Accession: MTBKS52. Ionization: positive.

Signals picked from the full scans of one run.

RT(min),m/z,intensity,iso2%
3.43,147.039,3.1e1,-
3.43,110.017,1.2e1,-
3.43,193.085,1.2e1,-
3.44,145.932,1.1e1,-
3.46,112.014,1.1e1,-
3.51,113.959,4.8e1,-
3.51,157.996,1.2e1,-
3.52,111.018,2.8e1,-
3.53,186.956,2.8e1,-
3.54,417.234,9.7e0,-
3.54,145.932,1.3e1,-
3.55,163.090,2.9e1,-
3.56,127.073,3.8e1,-
3.57,727.161,1.7e1,-
3.59,115.963,9.1e0,-
3.59,130.963,5.1e1,-
3.59,436.177,3.9e1,-
3.61,563.127,5.1e1,-
3.61,344.230,2.3e1,-
3.61,110.015,1.1e1,-
3.63,130.966,4.4e1,-
3.64,436.167,6.3e1,-
3.64,159.958,1.1e1,-
3.66,141.957,3.1e1,-
3.67,449.099,1.8e1,-
3.67,115.969,1.1e1,-
3.70,147.043,4.0e1,-
3.71,221.063,1.5e1,-
3.72,401.155,4.6e1,-
3.72,402.142,1.0e1,-
3.73,437.197,2.6e1,-
3.74,128.950,4.4e1,-
3.76,406.163,2.4e1,-
3.76,667.842,1.3e1,-
3.80,1216.195,4.4e1,-
3.80,406.154,2.8e1,-
3.81,608.098,6.4e1,-
3.81,680.056,5.2e1,-
3.81,1162.293,5.1e1,-
3.81,338.545,3.3e1,-
